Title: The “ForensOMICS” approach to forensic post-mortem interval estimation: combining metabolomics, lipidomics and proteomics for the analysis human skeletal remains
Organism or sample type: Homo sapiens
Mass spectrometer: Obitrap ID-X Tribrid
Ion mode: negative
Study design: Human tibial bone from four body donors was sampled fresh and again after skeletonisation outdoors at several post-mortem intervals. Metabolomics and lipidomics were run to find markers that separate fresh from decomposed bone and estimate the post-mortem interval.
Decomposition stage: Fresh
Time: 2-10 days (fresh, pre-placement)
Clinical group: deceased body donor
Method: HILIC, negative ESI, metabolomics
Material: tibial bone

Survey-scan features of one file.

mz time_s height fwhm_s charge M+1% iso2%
953.722 537 1.7e5 7 - - -
1035.774 537 5.7e4 6 - - -
1129.621 538 4.7e4 5 - - -
1055.616 538 1.8e5 5 1 49 -
875.660 538 1.7e5 13 - - -
874.662 538 1.5e5 6 - - -
1124.608 538 4.9e4 4 - - -
915.631 539 1.6e5 6 1 67 47
1061.633 539 1.4e5 5 1 65 -
834.617 539 1.4e5 8 - - -
1033.752 539 1.2e5 27 - - -
909.640 539 1.1e5 6 1 65 -
747.611 539 7.0e4 7 1 55 -
971.654 539 6.4e4 5 - - -
983.618 539 5.8e4 6 1 59 -
941.633 539 5.0e4 6 1 86 -
1020.776 539 8.4e4 19 - - -
676.586 540 2.4e5 6 1 46 -
979.742 540 1.6e5 6 - - -
761.570 540 1.1e5 4 1 47 -
864.812 540 8.3e4 5 - - -
865.826 540 5.5e4 3 - - -
799.654 540 9.1e4 5 - - -
840.658 540 4.8e4 6 - - -
833.612 541 1.7e5 5 - - -
870.666 541 7.7e4 5 - - -
996.720 541 7.3e4 15 - - -
743.581 542 2.2e5 8 1 53 19
1035.618 542 8.4e4 5 1 51 -
600.374 542 7.1e4 19 - - -
883.622 542 6.2e4 5 - - -
1021.787 542 5.4e4 10 - - -
737.591 542 4.9e4 4 - - -
961.614 542 2.6e5 5 1 64 20
842.641 542 1.8e5 5 1 31 21
650.571 542 1.5e5 6 1 31 -
889.615 542 1.2e5 5 1 42 -
1166.774 542 9.1e4 5 1 71 -
1034.758 542 7.8e4 7 - - -
921.595 542 6.3e4 5 1 51 -
1123.911 542 6.1e4 6 - - -
927.612 542 5.8e4 7 1 77 -
511.174 542 5.3e4 10 - - -
1097.587 542 4.5e4 3 - - -
980.746 543 1.4e5 10 - - -
769.621 543 1.3e5 5 1 72 -
1029.601 543 1.1e5 6 1 45 -
907.681 543 6.7e4 10 1 73 -
863.658 543 1.9e5 12 1 65 -
854.640 543 8.8e4 10 - - -
827.617 543 8.2e4 12 1 67 -
915.700 544 1.3e5 8 - - -
1124.915 545 6.5e4 5 - - -
909.700 545 5.7e4 24 - - -
1045.825 545 5.1e4 7 - - -
701.611 545 4.6e4 4 - - -
618.351 545 4.4e4 40 - - -
985.740 546 2.0e5 16 1 33 -
1017.758 546 1.9e5 16 - - -
853.638 546 1.7e5 12 - - -
917.705 546 1.1e5 14 1 53 -
629.490 546 8.3e4 6 1 60 -
832.451 546 5.8e4 12 - - -
1011.707 546 5.7e4 7 - - -
960.102 546 5.5e4 3 - - -
943.502 546 5.1e4 3 - - -
599.327 546 5.1e4 41 - - -
931.616 546 4.8e4 18 - - -
734.587 546 4.6e4 3 - - -
843.671 546 4.6e4 10 - - -
1066.725 546 4.5e4 17 - - -
1024.759 546 4.5e4 7 - - -
881.666 547 1.4e5 14 1 55 -
1087.722 547 1.3e5 15 1 65 24
1005.762 547 1.1e5 6 1 100 -
700.608 547 1.1e5 4 - - -
916.703 547 7.0e4 7 - - -
1041.760 547 4.4e4 6 - - -
1011.760 547 1.7e5 11 - - -
1009.704 547 8.1e4 6 1 60 -
760.616 547 5.5e4 8 - - -
683.526 548 2.6e5 6 1 46 -
1081.707 548 1.3e5 6 1 60 -
656.509 548 1.2e5 6 - - -
952.865 548 6.0e4 11 - - -
706.597 548 4.8e4 7 - - -
692.618 548 4.6e4 3 - - -
1022.746 548 1.1e5 13 - - -
898.701 548 9.4e4 34 - - -
959.710 548 7.5e4 10 1 84 -
774.485 549 2.0e5 37 1 32 -
1013.725 549 1.4e5 48 1 71 -
759.612 549 8.9e4 7 - - -
708.545 549 5.3e4 8 - - -
813.635 549 5.0e4 4 - - -
1124.914 549 5.0e4 5 - - -
896.582 549 4.6e4 10 - - -
709.542 549 2.5e5 6 1 60 16
1015.741 549 2.4e5 32 - - -
955.711 549 1.8e5 22 - - -
1047.757 549 1.8e5 14 - - -
682.526 549 1.1e5 6 - - -
840.563 549 1.1e5 10 1 56 -
1006.721 549 1.0e5 7 - - -
686.427 549 1.0e5 68 - - -
657.507 549 9.9e4 6 1 43 -
1063.754 549 6.9e4 12 - - -
913.604 549 6.9e4 20 - - -
1101.872 549 5.3e4 13 - - -
868.657 550 2.3e5 5 1 57 -
1036.732 550 1.9e5 19 - - -
1017.716 550 1.8e5 13 - - -
885.647 550 4.9e4 15 - - -
1023.761 551 9.9e4 19 1 70 -
922.657 551 9.5e4 5 1 67 -
626.571 551 7.6e4 5 1 31 -
1061.744 552 1.8e5 18 1 76 -
696.613 552 1.6e5 4 1 51 -
928.686 552 1.2e5 8 - - -
596.560 552 9.3e4 4 1 40 -
1103.712 552 7.7e4 17 - - -
844.639 552 7.0e4 6 - - -
1037.735 552 8.5e4 17 - - -
1049.786 552 5.5e4 8 - - -
749.628 553 8.5e4 8 - - -
910.705 553 4.9e4 4 - - -
927.681 553 1.4e5 6 - - -
1004.721 554 1.7e5 6 - - -
896.641 554 1.4e5 5 1 47 -
899.700 554 5.5e4 33 1 70 -
1104.717 554 5.0e4 15 1 62 -
1033.712 554 1.4e5 11 1 63 -
818.624 554 5.2e4 6 - - -
775.643 554 4.9e4 6 - - -
750.630 554 4.6e4 6 - - -
951.862 555 7.5e4 5 - - -
901.664 556 1.1e5 7 1 61 -
1107.721 556 8.0e4 7 1 65 -
952.637 556 4.4e4 6 - - -
1059.729 557 1.1e5 8 - - -
977.643 557 6.3e4 15 - - -
707.561 557 6.0e4 5 - - -
1113.737 557 1.2e5 14 1 59 36
1043.734 558 1.6e5 16 1 61 -
1048.761 558 6.0e4 10 - - -
645.598 558 5.2e4 4 - - -
592.564 558 4.7e4 4 - - -
1091.738 558 4.5e4 14 1 78 -
706.558 558 1.5e5 5 - - -
804.579 558 1.5e5 5 1 54 19
640.623 558 1.4e5 6 1 43 18
674.607 558 1.2e5 6 1 56 -
700.607 558 9.9e4 5 1 44 -
693.537 558 9.6e4 54 - - -
752.548 558 8.9e4 4 - - -
1060.732 558 6.1e4 21 - - -
1018.720 559 1.0e5 8 - - -
729.613 559 8.9e4 5 1 57 -
644.596 559 6.5e4 6 - - -
655.561 560 2.7e5 9 - - -
779.638 560 7.3e4 5 1 54 -
785.648 561 9.5e4 6 1 43 -
670.597 561 9.3e4 4 1 56 -
851.658 561 1.7e5 13 1 73 -
732.574 561 1.6e5 5 1 66 -
981.645 561 1.2e5 4 1 44 -
1018.761 561 9.4e4 12 - - -
835.646 561 7.7e4 5 1 42 -
703.597 561 5.8e4 5 1 72 -
656.559 562 1.8e5 8 1 39 -
975.628 562 8.3e4 6 1 66 -
838.647 562 4.5e4 12 1 55 -
778.563 562 7.5e4 5 1 61 -
903.632 562 4.5e4 3 - - -
1002.765 563 2.7e5 48 - - -
812.631 563 7.8e4 7 - - -
1028.780 563 6.0e4 13 - - -
881.705 565 1.5e5 25 1 70 -
811.628 565 1.5e5 12 - - -
1025.764 565 1.2e5 27 - - -
1019.773 565 1.0e5 8 1 68 -
713.414 565 1.0e5 38 - - -
1041.717 565 6.7e4 11 1 55 -
1049.742 565 4.9e4 19 1 72 -
452.921 566 1.2e5 15 - - -
963.749 566 8.4e4 12 - - -
830.670 566 6.4e4 5 - - -
964.752 567 9.2e4 6 - - -
520.908 567 5.1e4 17 - - -
368.888 567 4.8e4 20 - - -
514.891 567 1.3e5 21 - - -
582.878 569 5.9e4 18 - - -
1006.797 570 1.8e5 6 - - -
446.904 570 1.8e5 20 - - -
1033.789 570 1.7e5 19 1 79 -
819.669 570 1.2e5 4 1 66 13
723.612 570 6.9e4 4 1 45 -
1073.780 570 4.6e4 8 - - -
1003.775 570 2.5e5 44 - - -
998.735 570 2.5e5 35 - - -
939.748 570 2.1e5 16 1 59 -
740.639 570 1.9e5 4 1 49 14
983.758 570 1.7e5 16 - - -
384.934 570 1.5e5 21 - - -
874.696 570 1.2e5 5 1 46 20
576.862 570 5.7e4 19 - - -
700.599 571 1.3e5 4 1 43 45
1086.725 571 2.2e5 5 1 73 25
508.874 571 8.4e4 21 - - -
749.629 571 7.2e4 6 1 61 -
778.615 571 7.1e4 5 - - -
1154.712 571 6.1e4 4 1 63 -
1008.715 571 5.5e4 5 - - -
630.558 571 5.0e4 5 - - -
692.617 572 2.3e5 7 1 44 -
910.657 572 6.0e4 3 - - -
708.613 572 7.7e4 14 - - -
984.759 572 6.5e4 5 - - -
684.612 574 2.6e5 5 1 40 11
847.687 574 1.2e5 6 1 44 -
695.592 574 8.7e4 5 1 37 -
670.574 574 7.8e4 5 - - -
627.558 574 7.6e4 5 1 34 -
681.612 574 4.5e4 4 - - -
668.573 574 2.3e5 5 - - -
394.261 574 6.3e4 18 - - -
1029.792 575 4.9e4 23 - - -
669.577 576 1.1e5 10 - - -
1063.758 576 4.9e4 18 1 84 -
970.756 576 1.8e5 21 - - -
642.558 576 1.8e5 4 1 45 31
682.596 576 1.3e5 6 - - -
704.618 576 1.3e5 6 1 52 -
714.623 576 1.2e5 5 1 37 -
1021.788 576 1.1e5 31 - - -
1026.768 576 6.9e4 23 - - -
1059.766 576 5.9e4 4 - - -
636.591 576 4.4e4 5 - - -
720.572 577 7.6e4 6 - - -
1021.743 578 6.9e4 10 1 56 -
1017.794 578 2.4e5 14 1 74 -
1064.653 578 7.6e4 7 - - -
683.599 578 5.5e4 6 - - -
839.659 579 1.1e5 5 1 58 -
866.854 579 7.2e4 5 - - -
852.610 579 7.0e4 5 - - -
1048.769 579 1.1e5 14 1 57 -
973.665 579 8.6e4 7 1 66 -
1125.619 579 8.3e4 7 1 64 -
944.660 579 4.7e4 5 - - -
680.609 580 2.3e5 6 - - -
917.647 580 1.9e5 6 1 44 20
1057.632 580 1.7e5 6 1 54 25
819.669 580 1.4e5 6 1 54 25
1063.649 580 1.3e5 6 - - -
872.679 580 1.1e5 5 1 54 30
876.678 580 1.0e5 5 - - -
746.589 580 7.8e4 5 1 56 -
1020.777 580 6.5e4 15 - - -
911.653 580 6.1e4 6 - - -
865.674 580 5.6e4 7 - - -
714.415 580 4.9e4 42 - - -
1047.765 581 1.9e5 14 - - -
997.779 581 1.2e5 16 - - -
985.634 581 6.5e4 7 1 56 48
1131.636 582 4.6e4 7 - - -
771.636 582 1.4e5 6 1 41 -
1019.772 582 8.6e4 10 - - -
1012.770 583 6.6e4 16 - - -
1018.754 583 5.9e4 12 - - -
1004.780 583 1.5e5 37 - - -
1022.791 583 8.4e4 25 - - -
917.705 584 5.6e4 11 - - -
728.639 584 1.2e5 6 1 57 -
929.704 585 2.7e5 6 - - -
991.739 585 1.7e5 14 - - -
853.673 585 9.5e4 14 1 64 -
899.709 585 7.7e4 11 1 60 -
945.737 585 5.9e4 19 - - -
760.525 585 5.5e4 38 - - -
648.592 586 5.8e4 5 1 49 -
711.557 586 5.9e4 5 1 40 -
744.626 587 9.9e4 3 1 60 42
520.908 587 4.8e4 20 - - -
869.662 588 1.9e5 13 1 53 -
927.734 588 9.7e4 12 1 44 -
1027.777 588 8.4e4 41 - - -
971.757 588 6.9e4 18 1 45 -
582.878 588 6.3e4 10 - - -
843.646 588 5.5e4 7 - - -
930.615 588 5.1e4 4 - - -
374.905 588 4.4e4 11 - - -
992.742 589 1.4e5 11 - - -
924.672 589 1.7e5 4 1 39 -
846.656 589 1.2e5 4 1 68 53
724.644 589 1.2e5 6 1 57 -
654.602 589 1.0e5 5 1 40 -
1061.825 589 4.5e4 19 - - -
871.662 590 7.0e4 13 - - -
874.707 590 1.9e5 6 1 43 -
624.592 590 5.8e4 5 1 48 -
731.628 591 2.2e5 5 1 53 18
822.575 591 1.5e5 5 1 47 -
698.628 591 1.5e5 6 1 58 16
807.594 591 1.4e5 3 - - -
786.626 591 1.0e5 7 1 54 -
828.591 591 9.9e4 5 1 41 -
690.602 591 9.9e4 6 1 61 -
940.794 591 7.1e4 5 1 59 -
750.576 591 7.1e4 6 1 50 40
726.538 591 5.3e4 5 1 34 107
646.610 592 2.7e5 4 1 46 -
758.594 592 9.9e4 5 - - -
687.491 592 8.9e4 3 - - -
697.805 592 8.5e4 4 1 50 -
664.587 593 5.2e4 5 1 47 -
896.681 594 2.2e5 18 - - -
802.580 594 9.5e4 5 - - -
759.522 594 9.2e4 34 - - -
640.579 594 7.3e4 4 1 55 -
759.607 594 6.2e4 10 - - -
728.639 594 2.6e5 5 1 43 15
1037.811 594 2.6e5 16 - - -
705.613 594 1.7e5 4 1 52 -
620.595 594 1.3e5 5 1 40 -
733.582 594 9.3e4 19 - - -
1077.776 594 7.6e4 15 - - -
696.612 594 7.3e4 4 - - -
1103.791 594 6.1e4 7 1 54 -
796.559 595 7.4e4 5 - - -
883.720 595 6.3e4 13 1 76 -
832.665 595 5.4e4 5 - - -
732.579 595 5.0e4 6 - - -
941.694 596 5.4e4 3 - - -
991.780 597 8.4e4 11 - - -
901.710 597 5.4e4 12 - - -
1078.778 598 5.5e4 19 - - -
965.765 599 5.4e4 13 - - -
986.770 601 8.6e4 20 - - -
981.738 601 6.5e4 15 - - -
696.604 602 9.0e4 5 - - -
1061.781 602 8.5e4 7 1 59 -
1102.875 602 6.3e4 12 - - -
406.269 603 2.0e5 12 - - -
985.767 603 1.7e5 25 - - -
768.670 603 1.0e5 5 1 51 16
1087.798 603 6.6e4 11 - - -
1013.798 603 6.1e4 28 - - -
1045.700 603 5.1e4 9 1 72 -
1023.807 603 5.8e4 13 - - -
889.711 603 5.0e4 7 - - -
893.706 604 6.4e4 13 1 60 -
738.660 605 2.5e5 5 1 48 15
685.608 605 5.8e4 6 1 55 -
997.791 605 4.8e4 12 - - -
658.589 607 9.3e4 5 1 49 38
690.638 608 4.7e4 4 1 46 -
981.791 608 1.7e5 8 1 48 -
702.615 608 8.0e4 4 1 37 39
941.737 608 5.0e4 12 1 84 -
915.727 609 9.2e4 12 1 59 -
1007.808 609 1.1e5 7 - - -
742.654 611 1.3e5 5 1 52 -
700.600 611 8.0e4 5 1 47 -
634.610 611 6.0e4 5 1 52 -
748.605 612 2.5e5 5 1 48 13
945.736 612 1.3e5 11 1 63 -
794.595 612 1.1e5 3 - - -
1008.812 612 6.6e4 15 - - -
719.629 612 6.5e4 4 1 50 -
374.905 612 4.8e4 13 - - -
436.875 612 4.5e4 14 - - -
810.576 612 4.5e4 5 - - -
887.719 612 2.3e5 5 1 68 -
803.600 612 1.0e5 6 1 47 -
967.739 612 1.0e5 13 1 69 -
927.743 612 6.2e4 12 - - -
520.908 612 5.4e4 10 - - -
871.677 613 8.3e4 10 1 76 39
954.765 615 2.4e5 14 1 39 11
900.695 615 1.2e5 10 - - -
928.747 616 4.7e4 11 - - -
1037.819 617 2.0e5 15 1 72 -
756.462 617 1.3e5 62 - - -
416.282 617 1.0e5 32 - - -
719.566 617 7.2e4 29 - - -
676.623 619 6.6e4 5 - - -
782.685 619 1.8e5 5 1 49 13
911.750 619 8.0e4 8 1 67 -
1063.834 619 5.0e4 27 - - -
939.774 620 1.2e5 8 - - -
912.603 621 1.8e5 41 - - -
955.649 621 1.7e5 28 1 55 -
865.587 621 1.5e5 74 - - -
1102.875 621 1.1e5 15 - - -
792.608 621 1.1e5 30 - - -
759.614 621 5.9e4 20 - - -
463.326 621 4.7e4 10 1 29 -
752.675 621 1.2e5 5 - - -
1060.829 621 9.1e4 38 - - -
